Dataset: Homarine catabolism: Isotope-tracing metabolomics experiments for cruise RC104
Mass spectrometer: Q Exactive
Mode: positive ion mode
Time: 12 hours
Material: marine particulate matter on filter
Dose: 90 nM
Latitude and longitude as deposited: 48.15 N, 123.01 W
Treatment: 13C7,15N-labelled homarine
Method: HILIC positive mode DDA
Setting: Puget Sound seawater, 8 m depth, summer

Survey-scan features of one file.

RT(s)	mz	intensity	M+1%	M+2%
1283	123.0152	9.2e3	-	-
1283	187.1263	8.5e3	-	-
1285	142.0478	1.3e4	-	-
1285	319.1143	1.1e4	-	-
1285	117.1024	8.3e3	-	-
1285	252.1440	7.1e3	-	-
1285	642.8870	6.9e3	-	-
1285	221.9866	6.7e3	-	-
1285	145.0188	6.7e3	-	-
1287	123.3942	1.2e4	-	-
1287	308.9901	8.0e3	-	-
1287	468.9046	7.6e3	-	-
1287	214.9020	7.5e3	-	-
1288	147.0916	1.0e4	-	-
1288	498.9144	8.8e3	-	-
1288	330.9749	7.9e3	-	-
1288	124.0968	7.3e3	-	-
1288	152.1280	7.0e3	-	-
1290	123.0157	8.0e3	-	-
1290	288.9999	7.2e3	-	-
1290	649.8811	7.1e3	-	-
1291	213.2814	8.7e3	-	-
1291	140.0818	7.8e3	-	-
1293	77.0392	1.2e4	-	-
1293	105.0742	7.8e3	-	-
1294	354.9774	7.7e3	-	-
1295	128.9536	4.4e4	-	-
1295	165.0639	4.3e4	-	-
1295	219.9892	2.7e4	-	-
1295	186.9439	2.4e4	-	-
1295	226.1800	1.6e4	-	-
1295	244.0235	9.9e3	-	-
1295	244.9343	9.7e3	-	-
1295	132.1019	9.6e3	-	-
1295	117.0660	8.8e3	-	-
1295	145.0971	7.5e3	-	-
1297	163.0752	8.2e3	-	-
1297	254.9986	8.0e3	-	-
1298	268.9769	7.3e3	-	-
1300	174.9931	9.0e3	-	-
1300	525.8928	8.4e3	-	-
1300	178.1225	7.0e3	-	-
1301	142.0478	1.6e4	-	-
1301	242.9955	8.9e3	-	-
1301	315.0032	7.6e3	-	-
1303	301.9867	2.5e4	-	-
1303	426.9477	6.9e3	-	-
1303	230.0843	6.9e3	-	-
1304	178.0824	7.3e3	-	-
1305	215.0891	3.1e4	-	-
1305	198.0091	3.0e4	-	-
1305	156.9825	2.5e4	-	-
1305	123.0654	9.3e3	-	-
1305	226.0530	6.7e3	-	-
1307	159.0302	1.5e4	-	-
1307	107.0858	9.2e3	-	-
1307	112.0872	7.2e3	-	-
1308	140.0041	3.8e4	-	-
1308	224.9871	1.2e4	-	-
1308	152.1280	9.2e3	-	-
1308	229.1989	8.0e3	-	-
1310	156.9836	2.2e4	-	-
1310	122.0714	9.7e3	-	-
1310	98.9893	7.7e3	-	-
1310	308.9899	7.5e3	-	-
1310	89.0795	7.0e3	-	-
1311	253.9520	8.8e3	-	-
1311	105.0742	8.4e3	-	-
1311	125.1073	8.4e3	-	-
1311	191.9570	8.0e3	-	-
1311	259.0080	6.8e3	-	-
1313	237.0007	1.6e4	-	-
1313	213.2815	8.0e3	-	-
1313	175.9899	7.3e3	-	-
1314	301.9873	2.5e4	-	-
1314	104.0494	9.1e3	-	-
1314	305.9563	7.4e3	-	-
1314	198.0007	7.0e3	-	-
1314	125.0822	6.9e3	-	-
1315	142.0479	1.4e4	-	-
1315	123.0552	8.1e3	-	-
1315	167.1065	7.4e3	-	-
1317	289.9839	8.9e3	-	-
1317	151.0963	7.2e3	-	-
1318	115.0602	1.1e4	-	-
1318	288.9999	9.7e3	-	-
1318	74.5311	7.2e3	-	-
1318	200.0341	7.1e3	-	-
1318	163.0752	7.0e3	-	-
1318	256.9754	7.0e3	-	-
1318	172.9583	6.7e3	-	-
1320	273.2533	1.4e4	-	-
1320	225.9839	1.0e4	-	-
1320	124.0968	8.8e3	-	-
1320	415.9811	7.8e3	-	-
1320	101.0794	7.7e3	-	-
1320	289.9581	6.8e3	-	-
1321	145.1082	1.4e4	-	-
1321	274.9977	7.7e3	-	-
1322	147.0916	9.1e3	-	-
1322	220.9898	8.5e3	-	-
1322	184.0372	8.2e3	-	-
1322	243.2065	6.8e3	-	-
1324	102.0133	8.5e3	-	-
1327	332.2791	7.6e3	-	-
1327	123.1169	7.3e3	-	-
1328	436.3416	3.0e4	-	-
1328	188.9232	7.3e3	-	-
1330	142.0479	1.5e4	-	-
1330	172.1523	1.2e4	-	-
1330	112.0508	9.1e3	-	-
1330	243.0162	8.2e3	-	-
1330	121.9731	8.2e3	-	-
1330	141.0064	7.4e3	-	-
1330	200.0049	7.3e3	-	-
1330	232.1148	7.0e3	-	-
1331	199.9959	1.2e4	-	-
1331	153.0505	1.1e4	-	-
1331	132.1019	7.8e3	-	-
1331	286.9852	7.5e3	-	-
1333	73.5323	3.5e4	-	-
1333	123.3941	1.2e4	-	-
1333	111.1171	1.0e4	-	-
1333	213.2814	8.2e3	-	-
1333	167.1065	7.3e3	-	-
1333	88.0220	7.3e3	-	-
1334	304.2478	2.3e4	-	-
1334	244.1905	1.7e4	-	-
1334	122.6881	1.4e4	-	-
1334	226.1800	1.2e4	-	-
1334	117.1024	8.7e3	-	-
1334	151.1310	8.2e3	-	-
1334	214.9019	8.1e3	-	-
1334	186.0541	7.4e3	-	-
1334	163.5245	7.3e3	-	-
1334	164.6117	7.3e3	-	-
1335	283.9537	1.3e4	-	-
1335	86.0799	9.1e3	-	-
1335	68.0501	7.4e3	-	-
1335	649.8816	6.9e3	-	-
1337	97.0400	1.1e4	-	-
1337	145.0970	8.8e3	-	-
1337	468.9046	8.0e3	-	-
1337	96.0560	7.4e3	-	-
1338	95.0859	9.9e3	-	-
1338	390.9392	8.8e3	-	-
1338	123.0551	7.0e3	-	-
1340	198.0091	3.2e4	-	-
1340	156.9825	2.3e4	-	-
1340	236.0737	1.7e4	-	-
1340	163.0752	9.2e3	-	-
1340	244.9344	8.2e3	-	-
1340	229.1988	7.3e3	-	-
1340	238.0347	7.2e3	-	-
1340	199.1886	7.2e3	-	-
1341	159.0302	1.7e4	-	-
1341	524.8962	9.6e3	-	-
1341	187.1262	8.3e3	-	-
1341	268.9769	7.7e3	-	-
1341	103.5512	7.7e3	-	-
1341	110.0603	7.4e3	-	-
1341	518.8922	6.8e3	-	-
1342	239.9846	3.4e4	-	-
1342	184.0317	8.5e3	-	-
1342	104.0494	7.9e3	-	-
1344	131.1178	8.5e3	-	-
1344	221.9866	7.8e3	-	-
1345	165.0639	4.3e4	-	-
1345	142.0480	1.6e4	-	-
1345	81.5211	9.3e3	-	-
1345	495.8829	8.3e3	-	-
1345	179.0538	8.0e3	-	-
1345	345.9154	7.6e3	-	-
1347	102.0665	7.7e3	-	-
1348	156.9824	2.3e4	-	-
1348	232.1131	9.4e3	-	-
1349	301.9870	2.6e4	-	-
1349	101.0349	1.2e4	-	-
1349	161.1072	1.1e4	-	-
1349	178.9626	8.9e3	-	-
1351	436.3417	1.1e4	-	-
1352	226.0529	7.0e3	-	-
1352	178.1225	6.9e3	-	-
1352	234.1334	6.8e3	-	-
1354	172.1159	8.5e3	-	-
1354	179.0636	6.7e3	-	-
1355	180.9974	9.3e3	-	-
1355	88.1125	7.7e3	-	-
1358	109.1014	9.4e3	-	-
1358	74.5312	8.9e3	-	-
1358	103.5511	7.7e3	-	-
1358	123.0155	7.4e3	-	-
1359	156.9825	2.2e4	-	-
1359	123.0661	8.6e3	-	-
1361	118.1227	8.7e3	-	-
1361	101.0794	7.0e3	-	-
1361	237.9538	6.9e3	-	-
1362	135.1015	1.5e4	-	-
1362	330.9751	9.6e3	-	-
1362	390.9391	8.6e3	-	-
